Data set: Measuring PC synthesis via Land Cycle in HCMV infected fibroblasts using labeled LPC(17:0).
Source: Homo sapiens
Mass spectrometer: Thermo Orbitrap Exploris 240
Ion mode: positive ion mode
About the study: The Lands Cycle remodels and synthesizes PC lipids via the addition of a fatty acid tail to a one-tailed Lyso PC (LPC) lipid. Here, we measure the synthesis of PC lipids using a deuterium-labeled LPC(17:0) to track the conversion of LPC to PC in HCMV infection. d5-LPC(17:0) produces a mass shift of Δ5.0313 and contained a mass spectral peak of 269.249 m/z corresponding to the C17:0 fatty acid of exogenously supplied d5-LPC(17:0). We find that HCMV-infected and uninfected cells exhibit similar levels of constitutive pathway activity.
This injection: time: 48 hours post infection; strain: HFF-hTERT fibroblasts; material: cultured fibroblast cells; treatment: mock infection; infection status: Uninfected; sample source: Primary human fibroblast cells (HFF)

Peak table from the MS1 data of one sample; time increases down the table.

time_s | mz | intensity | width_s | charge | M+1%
449 | 1537.1918 | 5.7e5 | 4 | 1 | 116
449 | 1508.0808 | 4.8e5 | 12 | - | -
449 | 705.5637 | 3.6e5 | 5 | - | -
450 | 1528.1283 | 6.2e5 | 7 | - | -
450 | 722.5618 | 5.3e5 | 6 | - | -
450 | 209.1172 | 3.7e5 | 8 | - | -
451 | 240.2685 | 5.2e5 | 3 | - | -
451 | 1108.7707 | 4.7e5 | 5 | - | -
451 | 743.5787 | 4.7e5 | 4 | - | -
451 | 1542.1429 | 4.9e5 | 5 | - | -
451 | 804.5745 | 4.4e5 | 4 | - | -
451 | 536.1651 | 4.4e5 | 4 | - | -
451 | 1154.7517 | 4.3e5 | 7 | - | -
452 | 819.6090 | 6.1e5 | 11 | - | -
452 | 710.5096 | 5.1e5 | 5 | - | -
452 | 799.5479 | 5.0e5 | 7 | - | -
453 | 1526.1154 | 4.7e5 | 10 | 1 | 147
454 | 1142.7536 | 6.0e5 | 5 | 1 | 49
454 | 1535.0952 | 4.3e5 | 6 | - | -
455 | 845.6745 | 5.9e5 | 7 | 1 | 61
455 | 1509.1649 | 5.6e5 | 5 | 1 | 101
455 | 1551.2103 | 4.6e5 | 4 | - | -
455 | 546.5238 | 4.2e5 | 4 | - | -
455 | 1496.0950 | 3.4e5 | 4 | - | -
455 | 1291.8612 | 5.5e5 | 4 | - | -
455 | 860.6168 | 4.9e5 | 10 | - | -
456 | 1512.0994 | 6.4e5 | 9 | 1 | 105
456 | 1552.1285 | 4.5e5 | 8 | 1 | 133
456 | 1536.1012 | 3.8e5 | 7 | - | -
457 | 522.5242 | 5.7e5 | 4 | - | -
457 | 824.5571 | 5.6e5 | 7 | - | -
457 | 809.0845 | 4.2e5 | 7 | - | -
457 | 1534.0957 | 5.6e5 | 11 | - | -
458 | 738.6239 | 4.5e5 | 3 | - | -
458 | 838.5564 | 2.9e5 | 5 | - | -
458 | 563.5202 | 2.7e5 | 4 | - | -
458 | 830.5894 | 2.6e5 | 4 | - | -
458 | 398.3630 | 2.3e5 | 5 | - | -
458 | 1555.1515 | 5.0e5 | 7 | - | -
459 | 676.5276 | 6.1e5 | 3 | - | -
459 | 736.5257 | 4.0e5 | 6 | - | -
459 | 842.5911 | 3.8e5 | 13 | - | -
459 | 502.3528 | 3.2e5 | 5 | - | -
460 | 876.5707 | 6.4e5 | 8 | 1 | 61
460 | 848.6163 | 5.5e5 | 10 | - | -
460 | 771.6373 | 5.1e5 | 9 | - | -
460 | 627.5350 | 3.7e5 | 5 | - | -
460 | 790.0745 | 2.5e5 | 4 | - | -
460 | 480.3083 | 2.4e5 | 3 | - | -
460 | 574.5167 | 5.6e5 | 4 | - | -
461 | 653.6555 | 5.9e5 | 3 | - | -
462 | 1518.1485 | 5.4e5 | 4 | - | -
462 | 1500.1015 | 3.7e5 | 4 | - | -
462 | 806.6066 | 3.5e5 | 5 | - | -
462 | 757.5928 | 3.0e5 | 16 | - | -
462 | 404.2069 | 2.9e5 | 4 | - | -
462 | 531.4448 | 2.5e5 | 4 | - | -
462 | 833.6746 | 6.2e5 | 5 | 1 | 49
462 | 1469.1328 | 6.1e5 | 4 | 1 | 97
462 | 1506.1510 | 4.4e5 | 5 | 1 | 90
462 | 816.5500 | 4.2e5 | 8 | - | -
462 | 596.5661 | 4.1e5 | 2 | - | -
462 | 781.5518 | 4.1e5 | 4 | - | -
462 | 1542.1450 | 3.9e5 | 4 | - | -
463 | 654.6534 | 4.4e5 | 4 | - | -
463 | 1486.0845 | 4.0e5 | 3 | 1 | 122
463 | 1491.1144 | 3.9e5 | 3 | 1 | 135
463 | 838.7058 | 2.9e5 | 4 | - | -
463 | 770.5089 | 3.5e5 | 4 | - | -
463 | 1534.1675 | 2.4e5 | 4 | - | -
463 | 629.5531 | 1.9e5 | 5 | - | -
464 | 1553.2285 | 6.1e5 | 4 | 1 | 68
464 | 817.5878 | 4.5e5 | 9 | 1 | 83
464 | 536.1653 | 2.9e5 | 9 | - | -
464 | 419.3156 | 2.9e5 | 20 | - | -
464 | 377.2155 | 2.8e5 | 6 | - | -
464 | 843.5920 | 2.7e5 | 8 | - | -
465 | 1529.1348 | 4.6e5 | 7 | - | -
465 | 870.6050 | 4.0e5 | 9 | - | -
465 | 1434.0893 | 3.6e5 | 2 | 1 | 71
465 | 886.5917 | 3.1e5 | 9 | - | -
465 | 1558.2573 | 2.8e5 | 4 | - | -
465 | 561.5239 | 2.5e5 | 6 | - | -
465 | 805.5532 | 2.1e5 | 6 | - | -
465 | 1476.1356 | 2.1e5 | 3 | - | -
465 | 746.5071 | 4.1e5 | 8 | - | -
465 | 858.5987 | 3.6e5 | 9 | - | -
465 | 624.6395 | 3.0e5 | 4 | - | -
465 | 788.1063 | 2.9e5 | 5 | - | -
465 | 730.5380 | 2.3e5 | 15 | - | -
466 | 799.0991 | 4.9e5 | 6 | - | -
466 | 869.6011 | 6.4e5 | 11 | - | -
466 | 1182.7654 | 3.9e5 | 5 | - | -
466 | 1200.7777 | 3.0e5 | 5 | - | -
466 | 847.6021 | 2.5e5 | 6 | - | -
467 | 705.5583 | 2.9e5 | 4 | - | -
467 | 1160.7838 | 2.2e5 | 4 | - | -
467 | 704.5236 | 2.0e5 | 9 | - | -
468 | 841.6481 | 4.5e5 | 13 | - | -
468 | 1151.8139 | 4.0e5 | 5 | - | -
